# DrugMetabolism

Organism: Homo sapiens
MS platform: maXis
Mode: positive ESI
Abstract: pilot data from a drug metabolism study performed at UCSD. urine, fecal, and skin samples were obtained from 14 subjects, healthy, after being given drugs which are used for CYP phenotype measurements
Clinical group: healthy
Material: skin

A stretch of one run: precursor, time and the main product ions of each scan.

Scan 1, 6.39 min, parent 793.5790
ABUNDANT [>30%]	101.0900; 108.0809; 115.0717; 117.0876; 137.1024; 157.1194; 166.1307; 175.1311; 195.1441; 233.1737; 291.2173
LESS ABUNDANT [10-30%]	87.0372; 99.0757; 176.1308; 204.1500; 291.7181; 425.3067; 483.3468

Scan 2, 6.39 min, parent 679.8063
ABUNDANT [>30%]	337.1051; 365.1360
LESS ABUNDANT [10-30%]	366.1398; 409.2717; 438.2884; 663.4501; 664.4664
LOW ABUNDANCE [<10%]	117.0898; 233.1730; 267.1796; 267.8513; 305.8792; 338.1062; 351.2224; 409.7801; 467.3158; 505.3300; 607.3840

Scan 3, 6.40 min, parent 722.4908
ABUNDANT [>30%]	607.3919; 663.4551; 664.4579
LESS ABUNDANT [10-30%]	495.2655; 551.3293; 608.3957; 685.4326
LOW ABUNDANCE [<10%]	233.1806; 383.1374; 439.2036; 440.2111; 496.2704; 552.3331; 553.3380; 609.3937; 664.3513; 665.4570; 686.4372

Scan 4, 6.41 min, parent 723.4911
ABUNDANT [>30%]	551.3288; 607.3907; 663.4529; 664.4552; 685.4365
LESS ABUNDANT [10-30%]	439.2025; 495.2681; 552.3328; 608.3981; 665.4634
LOW ABUNDANCE [<10%]	117.0869; 327.0781; 383.1392; 440.2106; 496.2685; 553.3371; 609.3981; 686.4368

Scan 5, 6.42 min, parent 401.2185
ABUNDANT [>30%]	352.6776; 353.1761; 353.6744
LESS ABUNDANT [10-30%]	163.0708; 354.6790; 355.6766; 367.9977; 377.9985; 399.3018
LOW ABUNDANCE [<10%]	117.9541; 137.0935; 316.9882; 337.9919; 354.1792; 356.9931; 358.9987; 376.9905; 382.4236

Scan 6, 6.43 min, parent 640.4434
ABUNDANT [>30%]	640.4427
LOW ABUNDANCE [<10%]	89.0490; 139.1107; 283.2588; 297.1196; 325.1966; 359.3057; 391.2596; 480.2375; 503.5125; 525.8920; 548.5413; 597.8708; 601.4875; 620.5332; 637.4756; 637.9725; 638.5192

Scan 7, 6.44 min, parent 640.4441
ABUNDANT [>30%]	640.4440
LOW ABUNDANCE [<10%]	108.0763; 214.1533; 217.1012; 236.1457; 272.1936; 283.2633; 298.1644; 311.2591; 325.2019; 390.1598; 407.2968; 620.5195; 637.4340; 637.4741; 637.5338; 638.4954; 638.6688

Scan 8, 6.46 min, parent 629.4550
ABUNDANT [>30%]	81.0258; 115.1064; 173.1506; 214.1531; 231.1964; 627.4848
LESS ABUNDANT [10-30%]	115.1328; 117.0846; 180.0874; 185.1304; 186.1285; 243.1768; 275.2079; 277.2126; 285.1422; 311.2271; 487.3311; 629.4625

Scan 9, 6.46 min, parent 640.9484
ABUNDANT [>30%]	640.9471
LOW ABUNDANCE [<10%]	83.0445; 97.0592; 125.0186; 231.1875; 243.0923; 248.0222; 272.1963; 301.2262; 302.2146; 347.0231; 359.9796; 407.2563; 408.2990; 429.1365; 637.5486; 638.4620; 638.6205

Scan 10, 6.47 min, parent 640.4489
ABUNDANT [>30%]	640.4436
LESS ABUNDANT [10-30%]	325.1980
LOW ABUNDANCE [<10%]	89.0542; 115.1119; 231.1896; 239.1554; 325.1746; 337.1046; 337.1646; 471.3376; 473.2359; 525.8375; 529.8716; 574.9160; 618.0070; 637.3444; 637.5151; 638.4857

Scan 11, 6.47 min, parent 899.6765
ABUNDANT [>30%]	899.6798
LESS ABUNDANT [10-30%]	283.2562; 897.6942
LOW ABUNDANCE [<10%]	81.0261; 177.1147; 217.0954; 235.1073; 298.2213; 321.1634; 337.1117; 425.1657; 429.0957; 816.0510; 895.7244; 896.6399; 896.7381; 897.5994; 897.6390

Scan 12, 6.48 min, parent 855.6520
ABUNDANT [>30%]	855.6498
LESS ABUNDANT [10-30%]	227.2015; 283.2591; 284.2680; 307.2703; 551.3185; 852.7055
LOW ABUNDANCE [<10%]	89.0549; 108.0814; 157.1124; 175.1264; 195.0990; 205.9878; 244.1701; 545.3719; 669.3744; 853.5749; 853.7176

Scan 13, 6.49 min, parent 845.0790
ABUNDANT [>30%]	843.5718; 845.0828
LESS ABUNDANT [10-30%]	307.2574; 842.2500
LOW ABUNDANCE [<10%]	101.0920; 203.0672; 215.1445; 233.1721; 329.1893; 386.1608; 443.1718; 500.2374; 664.6374; 841.6080; 841.8954; 842.1117; 842.6146; 843.5055

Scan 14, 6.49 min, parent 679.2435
ABUNDANT [>30%]	337.1058; 365.1366
LESS ABUNDANT [10-30%]	338.1089; 366.1396
LOW ABUNDANCE [<10%]	99.0777; 186.1243; 228.8138; 264.2694; 267.1727; 339.1109; 342.2213; 367.1384; 380.2465; 409.2657; 438.7837; 583.3945; 663.4528; 677.5309

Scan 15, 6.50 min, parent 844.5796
ABUNDANT [>30%]	844.5792
LOW ABUNDANCE [<10%]	116.0763; 175.1324; 207.1413; 244.1649; 289.1898; 360.2462; 365.1346; 619.3975; 839.6508; 840.9324; 841.1156; 841.6262; 841.6959; 841.9139; 842.1087; 842.2437; 842.5910

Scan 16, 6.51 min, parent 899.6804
ABUNDANT [>30%]	899.6846
LESS ABUNDANT [10-30%]	897.6027; 897.6638
LOW ABUNDANCE [<10%]	125.0962; 157.1214; 283.2621; 307.2606; 327.0674; 348.0290; 407.3066; 463.2132; 467.3757; 469.3817; 512.3367; 734.3578; 841.9081; 877.9208; 895.7302

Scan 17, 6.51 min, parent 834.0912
ABUNDANT [>30%]	99.0771; 117.0874; 157.1186; 175.1314; 185.1132; 186.1232; 215.1474; 233.1701; 244.1652; 273.1832; 302.2054; 331.2305; 389.2591; 563.3739; 621.4150; 831.6158
LESS ABUNDANT [10-30%]	101.0907; 115.0716

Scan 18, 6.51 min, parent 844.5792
ABUNDANT [>30%]	844.5789
LOW ABUNDANCE [<10%]	117.0857; 175.1298; 277.1383; 365.1445; 390.2473; 505.3330; 621.4155; 656.0116; 829.0359; 841.5862; 841.6249; 841.9070; 842.1019; 842.2368; 842.5257; 842.6006; 842.9244

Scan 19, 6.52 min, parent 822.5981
ABUNDANT [>30%]	108.0818; 115.0712; 117.0875; 137.1040; 175.1336; 195.1451; 233.1747; 262.1959; 291.2182
LESS ABUNDANT [10-30%]	101.0904; 157.1170; 159.1338; 166.1280; 204.1550; 216.1660; 224.1686; 425.3116; 793.3317

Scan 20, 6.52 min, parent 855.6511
ABUNDANT [>30%]	855.6525
LESS ABUNDANT [10-30%]	117.0866; 307.2638; 853.6321
LOW ABUNDANCE [<10%]	99.0732; 233.1719; 245.2297; 273.2153; 284.2615; 291.2128; 307.0807; 311.1471; 364.3111; 497.2391; 547.4771; 749.3911; 851.5933; 853.7227

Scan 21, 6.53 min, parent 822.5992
ABUNDANT [>30%]	99.0759; 108.0807; 117.0859; 137.1042; 157.1196; 175.1304; 204.1532; 233.1738; 262.1971
LESS ABUNDANT [10-30%]	101.0907; 115.0709; 166.1255; 224.1698; 271.6988; 291.2028; 309.2279; 378.2809; 822.5927

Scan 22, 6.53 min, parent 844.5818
ABUNDANT [>30%]	844.5809
LOW ABUNDANCE [<10%]	115.0659; 161.0472; 175.1322; 244.1622; 365.1474; 389.2592; 447.3320; 476.8322; 505.3402; 621.4260; 841.0931; 841.6107; 841.9274; 841.9857; 842.1031; 842.2617; 842.6168

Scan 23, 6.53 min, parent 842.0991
ABUNDANT [>30%]	117.0833; 276.7455; 293.2073; 302.2134; 318.1074; 505.3449; 525.3387; 526.3691; 563.3687; 619.4063; 737.4992; 834.0594; 835.6466; 836.7620; 839.5434; 839.6555; 840.5889; 842.1038

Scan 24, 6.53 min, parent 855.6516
ABUNDANT [>30%]	855.6544
LESS ABUNDANT [10-30%]	853.6366
LOW ABUNDANCE [<10%]	101.0866; 175.1288; 176.1323; 191.0824; 204.1527; 285.1937; 305.8727; 307.2616; 321.2591; 349.2552; 350.2528; 379.2836; 560.3486; 851.5709; 852.5665; 852.6216

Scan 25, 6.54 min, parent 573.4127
ABUNDANT [>30%]	571.0542; 573.4116
LESS ABUNDANT [10-30%]	337.1040; 570.7188; 571.3867; 571.7200
LOW ABUNDANCE [<10%]	157.0748; 232.8067; 273.1289; 277.9072; 300.2810; 300.3444; 345.2034; 421.2320; 526.9020; 555.5282; 570.3776; 570.7917

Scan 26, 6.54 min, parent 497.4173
ABUNDANT [>30%]	497.4198
LESS ABUNDANT [10-30%]	489.8086
LOW ABUNDANCE [<10%]	85.0956; 89.0549; 123.1118; 133.1013; 152.1491; 179.1001; 190.8763; 239.1180; 259.0935; 338.1142; 423.2625; 426.7971; 475.3947; 476.4003; 494.5706; 495.4080

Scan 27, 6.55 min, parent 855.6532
ABUNDANT [>30%]	855.6473
LESS ABUNDANT [10-30%]	307.2654; 853.0634; 853.6470
LOW ABUNDANCE [<10%]	117.0875; 175.1315; 233.1721; 233.1949; 244.1618; 262.1987; 283.0565; 316.2998; 335.0534; 337.1075; 378.2833; 524.3946; 853.5101; 853.7092

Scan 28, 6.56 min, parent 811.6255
ABUNDANT [>30%]	811.6275
LOW ABUNDANCE [<10%]	87.0386; 101.0911; 115.0728; 189.1642; 233.1835; 283.2677; 307.2693; 365.1327; 427.3059; 472.3402; 555.3806; 563.3691; 626.3952; 806.0859; 808.0333; 808.6796; 809.6159

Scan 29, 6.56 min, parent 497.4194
ABUNDANT [>30%]	497.4210
LESS ABUNDANT [10-30%]	381.7996; 489.8017
LOW ABUNDANCE [<10%]	112.0813; 174.9852; 220.8180; 283.1742; 287.0287; 318.7890; 336.0208; 336.8133; 366.0030; 366.1892; 408.8041; 415.8057; 426.7837; 471.7982; 494.5239

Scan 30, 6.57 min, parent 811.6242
ABUNDANT [>30%]	811.6278
LESS ABUNDANT [10-30%]	809.6092
LOW ABUNDANCE [<10%]	87.0370; 108.0801; 111.1040; 117.0864; 118.0827; 151.1436; 175.1018; 233.1811; 273.2029; 307.2645; 357.2562; 383.2648; 654.4417; 697.9537; 707.6708; 737.4891
